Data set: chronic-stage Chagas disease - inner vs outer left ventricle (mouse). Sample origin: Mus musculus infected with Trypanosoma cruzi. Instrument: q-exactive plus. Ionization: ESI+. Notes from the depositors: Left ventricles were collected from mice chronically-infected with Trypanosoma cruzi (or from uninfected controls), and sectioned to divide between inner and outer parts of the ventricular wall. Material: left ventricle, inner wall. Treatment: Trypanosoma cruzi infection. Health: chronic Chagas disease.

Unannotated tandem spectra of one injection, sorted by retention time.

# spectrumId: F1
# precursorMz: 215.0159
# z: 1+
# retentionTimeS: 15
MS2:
> 72.0812 17,
> 84.0811 49,
> 169.0112 7,
> 197.0058 5,
> 215.0159 999

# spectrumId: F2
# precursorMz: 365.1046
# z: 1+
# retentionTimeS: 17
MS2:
> 154.9690 23,
> 170.9428 141,
> 203.0524 106,
> 210.9351 61,
> 212.9718 12,
> 228.9456 82,
> 236.9146 9,
> 254.9249 32,
> 296.9351 107,
> 365.1047 999

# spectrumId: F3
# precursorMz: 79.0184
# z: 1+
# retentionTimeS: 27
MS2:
> 53.0393 138,
> 56.9655 999,
> 58.5053 34,
> 63.9983 75,
> 67.5104 152,
> 76.5156 64,
> 77.0390 23,
> 79.0219 131

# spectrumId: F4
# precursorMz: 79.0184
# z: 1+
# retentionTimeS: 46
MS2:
> 53.0393 78,
> 56.9655 999,
> 58.5052 71,
> 63.9983 34,
> 67.5104 186,
> 69.8897 32,
> 76.5157 105,
> 77.0389 26,
> 79.0181 27,
> 79.0222 49

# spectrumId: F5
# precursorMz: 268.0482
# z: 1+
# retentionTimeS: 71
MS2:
> 60.0562 58,
> 105.0700 249,
> 121.0647 380,
> 136.0616 115,
> 179.0550 196,
> 181.0705 67,
> 197.0655 176,
> 245.0321 380,
> 263.0427 999,
> 268.0480 876

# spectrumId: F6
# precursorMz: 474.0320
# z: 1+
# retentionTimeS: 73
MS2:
> 105.0701 29,
> 433.0045 183,
> 451.0159 999,
> 469.0264 246

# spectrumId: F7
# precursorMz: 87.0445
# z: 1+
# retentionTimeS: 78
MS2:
> 59.0498 109,
> 69.0340 92,
> 70.0655 25,
> 87.0444 999

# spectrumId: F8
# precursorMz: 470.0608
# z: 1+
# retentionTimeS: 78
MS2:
> 105.0702 62,
> 261.0096 482,
> 279.0201 999,
> 280.0236 64,
> 297.0312 57,
> 349.0768 331,
> 350.0807 44,
> 367.0881 101,
> 429.0312 49,
> 447.0496 91

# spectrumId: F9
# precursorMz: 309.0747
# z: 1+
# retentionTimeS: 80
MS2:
> 105.0701 158,
> 121.0647 190,
> 179.0551 102,
> 197.0654 82,
> 245.0319 293,
> 263.0426 793,
> 268.0480 742,
> 281.0163 183,
> 285.9923 107,
> 286.0585 999

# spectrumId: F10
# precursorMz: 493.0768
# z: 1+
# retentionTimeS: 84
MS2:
> 105.0699 83,
> 186.0253 86,
> 187.0090 68,
> 261.0096 535,
> 279.0200 999,
> 283.9933 60,
> 349.0771 386,
> 367.0873 84,
> 447.0455 115,
> 469.9906 78

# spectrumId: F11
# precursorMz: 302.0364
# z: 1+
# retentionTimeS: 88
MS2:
> 56.9655 47,
> 105.0700 98,
> 181.0154 206,
> 197.0478 54,
> 204.0315 58,
> 261.0097 486,
> 279.0201 999,
> 284.0255 165,
> 297.0313 69,
> 302.0361 185

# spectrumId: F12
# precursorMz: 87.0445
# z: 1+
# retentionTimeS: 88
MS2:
> 59.0498 127,
> 69.0340 78,
> 70.0658 20,
> 87.0444 999

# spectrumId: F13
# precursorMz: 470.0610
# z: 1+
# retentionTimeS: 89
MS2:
> 56.9655 43,
> 105.0699 63,
> 261.0098 504,
> 279.0202 999,
> 280.0228 69,
> 297.0315 63,
> 349.0770 364,
> 367.0874 102,
> 429.0353 49,
> 447.0471 101

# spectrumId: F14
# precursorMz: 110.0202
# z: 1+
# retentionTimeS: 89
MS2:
> 68.0582 41,
> 68.9828 198,
> 70.0552 53,
> 82.0141 110,
> 82.0656 129,
> 86.9931 509,
> 87.0043 157,
> 92.0498 49,
> 100.0246 610,
> 105.0035 999

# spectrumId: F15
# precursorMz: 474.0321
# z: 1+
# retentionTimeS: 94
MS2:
> 433.0045 162,
> 451.0160 999,
> 469.0265 264

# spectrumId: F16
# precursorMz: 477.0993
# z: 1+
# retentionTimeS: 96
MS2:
> 105.0700 114,
> 121.0649 50,
> 227.0218 32,
> 245.0322 334,
> 263.0427 999,
> 268.0484 63,
> 286.0580 81,
> 333.0995 55,
> 413.0569 34,
> 431.0672 294

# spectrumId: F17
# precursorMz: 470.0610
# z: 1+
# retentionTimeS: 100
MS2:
> 56.9655 54,
> 197.0482 58,
> 261.0096 506,
> 279.0203 999,
> 280.0238 64,
> 297.0309 61,
> 349.0768 320,
> 367.0872 116,
> 429.0348 46,
> 447.0466 114

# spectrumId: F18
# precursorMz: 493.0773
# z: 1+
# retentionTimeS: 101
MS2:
> 187.0098 55,
> 197.0491 37,
> 261.0094 466,
> 279.0202 999,
> 283.9921 63,
> 297.0304 66,
> 349.0768 315,
> 367.0886 97,
> 447.0448 173,
> 469.9887 78

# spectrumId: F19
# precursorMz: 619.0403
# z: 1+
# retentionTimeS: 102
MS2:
> 231.0054 20,
> 433.0047 193,
> 451.0159 999,
> 469.0271 308

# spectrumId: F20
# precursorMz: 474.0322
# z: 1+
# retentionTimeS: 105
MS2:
> 283.0134 22,
> 433.0042 166,
> 451.0159 999,
> 469.0262 276

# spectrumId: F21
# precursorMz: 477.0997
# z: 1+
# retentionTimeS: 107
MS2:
> 105.0700 110,
> 121.0646 54,
> 179.0553 30,
> 245.0323 338,
> 263.0428 999,
> 268.0481 69,
> 286.0591 92,
> 333.1000 59,
> 431.0674 319,
> 454.0166 39

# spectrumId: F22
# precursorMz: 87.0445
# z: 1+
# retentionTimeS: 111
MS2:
> 59.0498 113,
> 68.9527 10,
> 69.0340 63,
> 70.0656 25,
> 87.0444 999

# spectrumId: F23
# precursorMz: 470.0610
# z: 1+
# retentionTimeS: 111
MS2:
> 105.0701 45,
> 197.0484 64,
> 261.0097 494,
> 279.0202 999,
> 280.0246 47,
> 297.0320 67,
> 349.0768 306,
> 367.0876 75,
> 429.0369 52,
> 447.0475 101

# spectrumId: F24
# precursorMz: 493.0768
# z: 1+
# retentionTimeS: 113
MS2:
> 105.0703 54,
> 186.0253 70,
> 261.0098 528,
> 279.0202 999,
> 297.0303 58,
> 349.0775 376,
> 367.0884 100,
> 429.0349 56,
> 447.0438 126,
> 469.9906 54

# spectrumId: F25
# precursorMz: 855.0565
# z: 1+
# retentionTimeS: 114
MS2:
> 231.0057 999,
> 439.0222 806,
> 647.0392 123

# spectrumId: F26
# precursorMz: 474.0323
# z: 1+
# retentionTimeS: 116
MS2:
> 433.0042 189,
> 451.0159 999,
> 469.0264 251,
> 474.0307 27

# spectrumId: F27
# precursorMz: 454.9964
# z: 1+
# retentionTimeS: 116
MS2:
> 105.0702 27,
> 231.0058 87,
> 245.0328 35,
> 246.0340 71,
> 246.9796 999,
> 263.0428 135,
> 264.0446 207,
> 265.0397 24,
> 432.0691 96,
> 454.9958 150

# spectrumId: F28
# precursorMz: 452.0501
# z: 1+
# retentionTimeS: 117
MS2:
> 56.9655 62,
> 197.0484 68,
> 215.0589 37,
> 242.9983 44,
> 261.0097 501,
> 279.0203 999,
> 297.0308 65,
> 349.0772 335,
> 367.0877 94,
> 447.0441 51

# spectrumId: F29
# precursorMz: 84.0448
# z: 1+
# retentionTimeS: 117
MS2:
> 56.0502 227,
> 72.0284 20,
> 84.0448 999

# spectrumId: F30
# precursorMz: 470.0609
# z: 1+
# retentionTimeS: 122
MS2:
> 56.9653 45,
> 197.0492 50,
> 261.0096 498,
> 279.0201 999,
> 280.0240 76,
> 297.0311 54,
> 349.0771 270,
> 367.0873 87,
> 429.0340 58,
> 447.0481 131

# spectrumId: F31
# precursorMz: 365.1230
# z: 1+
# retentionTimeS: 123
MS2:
> 51.9406 12,
> 89.0599 12,
> 136.0617 12,
> 137.0455 39,
> 203.0526 22,
> 301.0018 23,
> 318.9874 32,
> 342.0035 41,
> 347.1670 220,
> 365.1219 999

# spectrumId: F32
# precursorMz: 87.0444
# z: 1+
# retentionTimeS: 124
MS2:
> 59.0497 125,
> 61.9257 17,
> 69.0341 89,
> 87.0444 999

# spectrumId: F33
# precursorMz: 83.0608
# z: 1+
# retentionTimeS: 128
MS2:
> 53.0393 47,
> 55.0184 46,
> 55.0549 999,
> 56.0501 49,
> 64.9793 56,
> 83.0607 786

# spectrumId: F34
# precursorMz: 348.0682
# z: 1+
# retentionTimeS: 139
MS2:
> 56.9654 49,
> 179.0377 29,
> 197.0484 60,
> 224.9875 36,
> 242.9986 62,
> 261.0097 672,
> 279.0203 999,
> 284.0257 268,
> 297.0308 50,
> 302.0363 255

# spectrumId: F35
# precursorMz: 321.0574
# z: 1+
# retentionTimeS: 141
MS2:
> 239.0026 31,
> 257.0136 34,
> 260.0019 43,
> 275.0252 454,
> 278.0125 60,
> 293.0357 999,
> 298.0031 33,
> 298.0412 128,
> 311.0464 63,
> 316.0516 148

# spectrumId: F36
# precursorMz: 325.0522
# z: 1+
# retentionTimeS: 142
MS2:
> 105.0700 80,
> 181.0153 213,
> 197.0479 62,
> 261.0096 575,
> 279.0202 999,
> 284.0255 171,
> 297.0288 81,
> 301.9974 272,
> 302.0361 277,
> 320.0468 59

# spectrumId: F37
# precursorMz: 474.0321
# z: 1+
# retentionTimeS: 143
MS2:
> 89.0591 112,
> 104.1071 39,
> 133.0858 50,
> 184.0730 34,
> 387.1507 45,
> 405.1599 63,
> 433.0049 175,
> 451.0159 999,
> 469.0264 252,
> 474.0321 144

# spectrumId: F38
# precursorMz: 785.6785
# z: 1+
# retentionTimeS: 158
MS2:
> 57.0705 22,
> 58.0658 373,
> 62.0606 47,
> 212.2369 28,
> 230.2473 999,
> 231.2507 33,
> 459.4875 100

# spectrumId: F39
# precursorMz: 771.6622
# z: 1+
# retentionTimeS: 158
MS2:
> 57.0705 21,
> 58.0658 328,
> 62.0606 37,
> 212.2369 24,
> 230.2472 999,
> 459.4874 118

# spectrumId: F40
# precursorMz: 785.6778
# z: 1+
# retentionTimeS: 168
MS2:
> 57.0705 21,
> 58.0657 370,
> 62.0606 45,
> 212.2368 27,
> 230.2471 999,
> 459.4874 102

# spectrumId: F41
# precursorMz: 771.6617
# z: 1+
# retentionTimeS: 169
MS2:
> 57.0705 23,
> 58.0658 350,
> 62.0606 43,
> 212.2367 24,
> 230.2472 999,
> 459.4874 129

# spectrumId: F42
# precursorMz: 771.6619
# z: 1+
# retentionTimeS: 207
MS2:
> 57.0705 22,
> 58.0658 320,
> 62.0607 37,
> 184.0731 31,
> 212.2368 26,
> 230.2473 999,
> 459.4875 117

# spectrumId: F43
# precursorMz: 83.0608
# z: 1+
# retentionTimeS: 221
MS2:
> 55.0549 184,
> 56.0502 999,
> 83.0608 810

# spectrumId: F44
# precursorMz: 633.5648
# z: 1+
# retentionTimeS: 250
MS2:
> 57.0706 43,
> 67.0547 50,
> 89.0601 999,
> 133.0858 504,
> 177.1118 168,
> 195.1224 50,
> 239.1484 49,
> 264.2678 52,
> 265.2714 45,
> 283.1744 449

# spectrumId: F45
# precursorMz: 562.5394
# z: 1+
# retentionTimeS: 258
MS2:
> 57.0705 47,
> 71.0860 30,
> 89.0601 697,
> 107.0705 48,
> 130.0862 30,
> 133.0859 264,
> 151.0963 61,
> 177.1120 52,
> 195.1225 999,
> 363.3100 35

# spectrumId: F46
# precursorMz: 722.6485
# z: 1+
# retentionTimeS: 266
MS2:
> 87.0444 41,
> 89.0601 999,
> 133.0859 597,
> 177.1119 184,
> 184.0732 80,
> 221.1379 40,
> 239.1483 44,
> 283.1745 50,
> 327.2006 723,
> 722.6490 83

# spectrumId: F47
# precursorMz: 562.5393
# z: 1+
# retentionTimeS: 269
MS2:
> 57.0705 46,
> 71.0861 33,
> 89.0600 703,
> 107.0704 40,
> 133.0858 244,
> 151.0963 58,
> 177.1118 53,
> 195.1225 999

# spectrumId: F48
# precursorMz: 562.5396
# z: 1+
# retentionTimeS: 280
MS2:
> 57.0706 32,
> 71.0861 25,
> 89.0601 596,
> 107.0704 43,
> 133.0859 231,
> 151.0963 46,
> 177.1120 47,
> 195.1225 999

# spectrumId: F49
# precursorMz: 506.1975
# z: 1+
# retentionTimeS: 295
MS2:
> 116.9720 424,
> 116.9846 228,
> 131.0000 345,
> 218.0596 246,
> 260.1060 239,
> 424.1429 298,
> 437.1490 310,
> 442.1547 999,
> 460.1653 640,
> 465.1706 845

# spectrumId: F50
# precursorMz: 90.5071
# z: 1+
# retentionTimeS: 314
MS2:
> 65.0391 156,
> 72.0451 133,
> 72.0813 999

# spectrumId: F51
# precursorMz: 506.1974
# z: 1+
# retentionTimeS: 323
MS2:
> 116.9719 354,
> 116.9845 205,
> 131.0001 265,
> 194.0236 208,
> 218.0596 233,
> 424.1436 240,
> 437.1493 292,
> 442.1547 999,
> 460.1653 580,
> 465.1707 824

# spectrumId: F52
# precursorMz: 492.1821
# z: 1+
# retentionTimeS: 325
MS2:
> 116.9719 393,
> 131.0001 210,
> 194.0236 183,
> 205.0520 198,
> 218.0598 205,
> 246.0909 186,
> 410.1276 191,
> 428.1392 999,
> 446.1498 634,
> 451.1550 833

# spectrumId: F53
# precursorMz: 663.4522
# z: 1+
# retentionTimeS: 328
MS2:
> 57.0706 465,
> 147.1166 66,
> 251.0462 149,
> 327.0772 999,
> 383.1397 717,
> 439.2025 727,
> 495.2650 586,
> 551.3279 738,
> 607.3902 545,
> 663.4594 267

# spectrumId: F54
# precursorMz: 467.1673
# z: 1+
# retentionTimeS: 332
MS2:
> 118.9673 479,
> 118.9798 322,
> 132.9956 398,
> 184.0734 297,
> 196.0190 273,
> 421.1345 352,
> 439.1454 644,
> 444.1508 999,
> 462.1611 662,
> 467.1667 726

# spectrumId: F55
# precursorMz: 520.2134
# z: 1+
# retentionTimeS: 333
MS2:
> 86.0968 337,
> 116.9721 375,
> 131.0001 365,
> 184.0731 999,
> 433.1547 291,
> 438.1588 348,
> 451.1653 399,
> 456.1707 942,
> 474.1813 613,
> 479.1868 781

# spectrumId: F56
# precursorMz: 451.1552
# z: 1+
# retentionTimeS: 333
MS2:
> 89.0601 669,
> 116.9719 532,
> 116.9845 267,
> 131.0000 290,
> 133.0859 316,
> 218.0596 258,
> 423.1335 394,
> 428.1390 999,
> 446.1497 646,
> 451.1552 709

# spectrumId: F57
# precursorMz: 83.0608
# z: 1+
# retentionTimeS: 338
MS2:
> 52.9846 20,
> 55.0549 175,
> 56.0501 306,
> 83.0608 999

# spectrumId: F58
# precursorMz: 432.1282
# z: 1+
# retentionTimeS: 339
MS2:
> 51.9408 70,
> 68.9433 72,
> 89.0599 64,
> 206.9730 21,
> 270.9724 21,
> 391.1000 128,
> 409.1125 999,
> 423.0933 70,
> 432.1288 370

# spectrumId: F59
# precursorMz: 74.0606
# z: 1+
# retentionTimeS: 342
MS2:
> 56.0501 116,
> 57.0341 30,
> 72.0052 6,
> 74.0605 999

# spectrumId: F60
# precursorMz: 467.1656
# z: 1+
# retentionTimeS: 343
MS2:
> 118.9673 474,
> 118.9799 290,
> 132.9955 363,
> 220.0549 277,
> 421.1350 367,
> 426.1397 278,
> 439.1453 538,
> 444.1511 999,
> 462.1613 568,
> 467.1673 529

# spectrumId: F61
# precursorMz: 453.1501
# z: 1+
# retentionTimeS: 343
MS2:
> 118.9678 438,
> 118.9804 202,
> 132.9956 270,
> 196.0190 180,
> 220.0551 208,
> 412.1229 177,
> 425.1298 376,
> 430.1357 999,
> 448.1461 592,
> 453.1515 556

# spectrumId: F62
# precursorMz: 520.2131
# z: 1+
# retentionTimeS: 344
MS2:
> 116.9718 342,
> 116.9845 260,
> 131.0001 392,
> 218.0598 238,
> 433.1546 354,
> 438.1594 368,
> 451.1649 421,
> 456.1706 999,
> 474.1812 540,
> 479.1863 580

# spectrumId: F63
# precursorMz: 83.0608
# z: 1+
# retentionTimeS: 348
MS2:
> 55.0550 248,
> 56.0500 76,
> 74.8836 31,
> 83.0608 999

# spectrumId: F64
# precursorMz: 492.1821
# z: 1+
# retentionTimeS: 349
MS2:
> 116.9718 330,
> 116.9845 169,
> 131.0001 224,
> 205.0520 183,
> 218.0596 219,
> 410.1272 195,
> 423.1310 181,
> 428.1389 999,
> 446.1497 541,
> 451.1549 479

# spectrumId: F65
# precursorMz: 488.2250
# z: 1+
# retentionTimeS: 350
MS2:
> 91.0545 86,
> 258.9941 214,
> 277.0046 317,
> 365.1424 133,
> 383.1551 207,
> 401.1661 999,
> 406.1720 81,
> 419.1766 915,
> 424.1834 277,
> 442.1927 260

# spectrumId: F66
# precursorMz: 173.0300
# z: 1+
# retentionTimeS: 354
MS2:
> 90.9035 154,
> 99.0035 329,
> 104.0088 66,
> 122.0193 999,
> 131.9298 96,
> 132.0035 393,
> 145.0351 144,
> 149.9402 155,
> 150.0140 859,
> 173.0298 194

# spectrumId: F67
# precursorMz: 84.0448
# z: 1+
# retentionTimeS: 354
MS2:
> 55.0549 11,
> 56.0502 282,
> 67.0548 10,
> 69.0578 10,
> 84.0448 999

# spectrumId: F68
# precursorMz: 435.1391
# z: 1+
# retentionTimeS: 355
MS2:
> 89.0588 175,
> 91.0533 217,
> 105.0687 117,
> 369.0808 176,
> 389.1055 281,
> 394.1114 200,
> 407.1168 177,
> 412.1228 999,
> 430.1319 146,
> 435.1390 326

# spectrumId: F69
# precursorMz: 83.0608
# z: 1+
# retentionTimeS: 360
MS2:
> 55.0549 378,
> 71.0119 28,
> 71.0153 60,
> 73.8828 26,
> 83.0608 999

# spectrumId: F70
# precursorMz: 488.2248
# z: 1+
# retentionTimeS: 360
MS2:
> 258.9938 203,
> 277.0045 330,
> 278.0126 80,
> 365.1424 145,
> 383.1550 197,
> 401.1660 996,
> 419.1765 999,
> 424.1830 245,
> 437.1874 103,
> 442.1928 244

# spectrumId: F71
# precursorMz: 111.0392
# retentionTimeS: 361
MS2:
> 78.9994 41,
> 87.0044 37,
> 88.0046 999,
> 97.0098 531,
> 106.0150 26

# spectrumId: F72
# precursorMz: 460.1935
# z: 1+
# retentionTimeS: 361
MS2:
> 91.0545 98,
> 258.9943 113,
> 277.0045 177,
> 337.1109 78,
> 373.1342 387,
> 391.1451 999,
> 396.1506 166,
> 409.1561 135,
> 414.1609 318,
> 437.1260 65

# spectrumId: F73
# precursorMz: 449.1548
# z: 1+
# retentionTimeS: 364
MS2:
> 91.0531 225,
> 105.0685 153,
> 381.0804 130,
> 383.0966 288,
> 403.1218 454,
> 408.1279 215,
> 421.1325 270,
> 426.1388 999,
> 444.1489 190,
> 449.1552 249

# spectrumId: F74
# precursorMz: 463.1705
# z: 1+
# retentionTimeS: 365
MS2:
> 91.0529 239,
> 395.0966 172,
> 397.1122 371,
> 399.1273 234,
> 417.1383 712,
> 422.1432 294,
> 435.1487 397,
> 440.1544 999,
> 458.1648 191,
> 463.1707 258

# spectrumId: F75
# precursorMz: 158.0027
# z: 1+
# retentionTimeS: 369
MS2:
> 60.9870 30,
> 78.9975 330,
> 97.0079 689,
> 106.9921 743,
> 112.1122 29,
> 120.0237 59,
> 125.0025 999,
> 130.0079 121,
> 148.0183 94,
> 158.0028 34

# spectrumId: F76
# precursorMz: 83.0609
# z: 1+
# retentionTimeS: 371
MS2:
> 55.0184 19,
> 55.0549 303,
> 56.0502 20,
> 70.0260 101,
> 83.0608 999

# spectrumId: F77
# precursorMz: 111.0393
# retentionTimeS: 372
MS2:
> 57.9353 23,
> 78.9992 39,
> 87.0045 82,
> 88.0046 999,
> 97.0098 548,
> 106.0152 27

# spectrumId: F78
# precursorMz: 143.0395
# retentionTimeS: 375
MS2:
> 56.9429 64,
> 60.9871 124,
> 72.9376 92,
> 78.9975 205,
> 97.0079 302,
> 102.0133 131,
> 113.9636 60,
> 114.9656 112,
> 120.0236 999,
> 138.0340 387

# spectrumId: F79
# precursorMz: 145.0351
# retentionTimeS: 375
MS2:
> 60.9870 29,
> 62.9297 425,
> 78.9975 32,
> 97.0079 36,
> 103.9558 167,
> 104.0088 21,
> 121.9662 999,
> 122.0193 426,
> 140.0297 27,
> 145.0353 20

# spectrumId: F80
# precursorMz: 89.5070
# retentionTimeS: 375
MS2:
> 55.9352 22,
> 70.0715 140,
> 72.0813 159,
> 72.9376 313,
> 77.9994 194,
> 87.0044 999

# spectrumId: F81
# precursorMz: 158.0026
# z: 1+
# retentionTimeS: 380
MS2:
> 78.9975 333,
> 97.0079 666,
> 106.9921 749,
> 111.9684 27,
> 112.0758 28,
> 120.0236 33,
> 125.0025 999,
> 130.0079 64,
> 148.0183 57,
> 158.0029 27

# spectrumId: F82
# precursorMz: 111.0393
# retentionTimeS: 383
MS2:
> 78.9994 39,
> 87.0044 104,
> 88.0046 999,
> 97.0098 517,
> 106.0149 21

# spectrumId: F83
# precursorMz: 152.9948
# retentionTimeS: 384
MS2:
> 70.9423 882,
> 83.0495 26,
> 88.9527 232,
> 106.9631 21,
> 111.9685 999,
> 129.9789 264,
> 152.9946 42

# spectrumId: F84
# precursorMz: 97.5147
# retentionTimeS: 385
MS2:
> 55.0548 40,
> 55.9351 66,
> 56.9429 272,
> 56.9655 999,
> 70.0657 102,
> 72.9377 255,
> 77.0015 36,
> 86.0068 220,
> 90.9479 40,
> 95.0120 42

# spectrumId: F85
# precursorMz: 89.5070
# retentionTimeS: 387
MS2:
> 55.9351 66,
> 71.9298 21,
> 72.0811 25,
> 72.9376 368,
> 77.9992 131,
> 87.0044 999

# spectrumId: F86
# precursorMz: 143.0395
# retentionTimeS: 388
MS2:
> 56.9429 351,
> 57.9433 240,
> 72.9376 351,
> 73.9381 253,
> 78.9975 190,
> 97.0079 287,
> 113.9638 241,
> 114.9663 485,
> 120.0236 999,
> 138.0340 227

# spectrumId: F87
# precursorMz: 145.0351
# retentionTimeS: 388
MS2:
> 60.9871 21,
> 62.9297 416,
> 78.9975 31,
> 97.0078 36,
> 103.9558 157,
> 121.9662 999,
> 122.0192 386

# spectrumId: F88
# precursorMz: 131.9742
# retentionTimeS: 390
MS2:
> 60.9871 54,
> 72.9376 34,
> 78.9975 69,
> 80.9931 58,
> 86.0968 278,
> 90.9036 341,
> 97.0079 152,
> 99.0035 579,
> 104.0087 47,
> 122.0193 999

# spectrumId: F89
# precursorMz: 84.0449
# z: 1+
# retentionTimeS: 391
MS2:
> 55.0550 8,
> 56.0502 260,
> 67.0547 7,
> 69.0578 12,
> 84.0448 999

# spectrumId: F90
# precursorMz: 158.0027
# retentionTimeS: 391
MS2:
> 54.9476 36,
> 70.9423 60,
> 78.9975 276,
> 97.0079 675,
> 106.9921 695,
> 111.9684 189,
> 125.0025 999,
> 129.9788 57,
> 130.0077 37,
> 148.0182 35

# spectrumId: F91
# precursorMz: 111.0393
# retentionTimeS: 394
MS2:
> 55.0549 28,
> 70.0287 30,
> 78.9992 34,
> 87.0044 79,
> 88.0046 999,
> 97.0098 607,
> 106.0151 21

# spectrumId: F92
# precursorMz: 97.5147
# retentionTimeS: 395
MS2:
> 55.9351 78,
> 56.9429 291,
> 56.9655 999,
> 70.0657 103,
> 70.9424 81,
> 72.9377 311,
> 77.0016 91,
> 86.0067 641,
> 90.9480 54,
> 95.0119 79

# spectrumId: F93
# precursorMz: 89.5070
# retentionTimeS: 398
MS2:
> 55.9350 51,
> 72.9376 331,
> 77.9992 163,
> 87.0044 999

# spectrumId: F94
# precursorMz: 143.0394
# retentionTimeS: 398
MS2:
> 56.9429 483,
> 57.9433 304,
> 72.9376 557,
> 73.9380 356,
> 78.9975 187,
> 90.9480 214,
> 97.0078 339,
> 113.9637 325,
> 114.9660 672,
> 120.0236 999

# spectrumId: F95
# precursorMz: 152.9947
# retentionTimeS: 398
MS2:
> 70.9423 839,
> 79.0547 26,
> 83.0495 38,
> 88.9527 270,
> 93.0701 25,
> 106.9631 26,
> 111.9684 999,
> 113.9637 24,
> 129.9788 285,
> 152.9947 23

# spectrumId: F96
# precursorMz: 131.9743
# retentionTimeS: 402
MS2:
> 60.9871 47,
> 72.9375 38,
> 78.9975 75,
> 80.9931 65,
> 86.0968 233,
> 90.9036 410,
> 97.0080 109,
> 99.0035 569,
> 104.0089 46,
> 122.0193 999

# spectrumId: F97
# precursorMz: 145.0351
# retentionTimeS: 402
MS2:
> 60.9871 26,
> 62.9297 451,
> 78.9975 42,
> 84.9601 23,
> 97.0079 55,
> 103.9558 152,
> 104.0089 25,
> 121.9662 999,
> 122.0193 538

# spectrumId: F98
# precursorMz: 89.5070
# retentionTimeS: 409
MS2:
> 55.9351 49,
> 71.9298 24,
> 72.9376 332,
> 74.9981 21,
> 77.9992 161,
> 87.0044 999

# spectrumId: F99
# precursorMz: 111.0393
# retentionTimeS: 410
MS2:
> 55.0549 44,
> 57.9355 21,
> 78.9992 28,
> 83.0496 25,
> 87.0045 58,
> 88.0046 999,
> 93.0702 20,
> 97.0098 619,
> 106.0150 33

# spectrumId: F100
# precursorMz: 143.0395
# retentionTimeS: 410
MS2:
> 56.9429 519,
> 57.9434 332,
> 72.9377 563,
> 73.9381 343,
> 90.9481 264,
> 97.0079 296,
> 113.9638 382,
> 114.9660 674,
> 120.0237 999,
> 132.9763 200

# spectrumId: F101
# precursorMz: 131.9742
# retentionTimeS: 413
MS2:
> 60.9870 50,
> 72.9377 32,
> 78.9975 67,
> 80.9930 64,
> 86.0968 245,
> 90.9036 385,
> 97.0079 112,
> 99.0036 543,
> 104.0088 48,
> 122.0193 999

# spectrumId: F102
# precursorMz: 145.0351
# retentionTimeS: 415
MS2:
> 60.9872 26,
> 62.9297 394,
> 78.9975 52,
> 84.9602 34,
> 97.0079 78,
> 99.0444 29,
> 103.9558 144,
> 104.0087 25,
> 121.9662 999,
> 122.0193 665

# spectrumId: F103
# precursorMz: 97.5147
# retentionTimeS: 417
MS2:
> 56.9429 144,
> 56.9655 999,
> 70.0656 79,
> 70.9422 69,
> 72.9376 189,
> 74.9980 60,
> 77.0015 95,
> 86.0067 579,
> 88.9525 50,
> 95.0119 56

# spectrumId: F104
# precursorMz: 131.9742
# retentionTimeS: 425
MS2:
> 60.9870 40,
> 78.9975 59,
> 80.9930 63,
> 86.0968 236,
> 90.9035 328,
> 97.0079 116,
> 99.0035 554,
> 104.0087 48,
> 108.9140 30,
> 122.0192 999

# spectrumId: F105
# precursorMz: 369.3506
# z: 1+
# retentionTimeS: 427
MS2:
> 67.0548 228,
> 81.0703 437,
> 93.0702 222,
> 95.0858 483,
> 105.0701 232,
> 109.1013 344,
> 135.1167 265,
> 147.1165 513,
> 161.1322 415,
> 369.3498 999

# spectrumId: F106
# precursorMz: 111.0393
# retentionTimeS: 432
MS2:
> 55.0184 26,
> 55.0549 55,
> 57.9355 27,
> 78.9993 42,
> 83.0496 41,
> 87.0043 59,
> 88.0046 999,
> 93.0702 26,
> 97.0098 593,
> 106.0149 43

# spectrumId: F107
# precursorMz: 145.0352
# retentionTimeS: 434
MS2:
> 60.9871 32,
> 62.9297 423,
> 78.9975 56,
> 84.9601 50,
> 97.0079 90,
> 99.0443 33,
> 103.9557 162,
> 104.0086 36,
> 121.9662 999,
> 122.0192 784

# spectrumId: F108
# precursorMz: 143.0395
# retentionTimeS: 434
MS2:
> 56.9429 282,
> 57.9433 192,
> 72.9376 323,
> 73.9380 228,
> 78.9975 162,
> 90.9480 157,
> 97.0078 366,
> 113.9637 204,
> 114.9657 415,
> 120.0236 999

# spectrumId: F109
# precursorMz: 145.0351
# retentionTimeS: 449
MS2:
> 60.9871 42,
> 62.9297 397,
> 78.9975 61,
> 84.9601 60,
> 97.0079 109,
> 99.0444 46,
> 103.9558 155,
> 104.0088 34,
> 121.9662 999,
> 122.0193 945
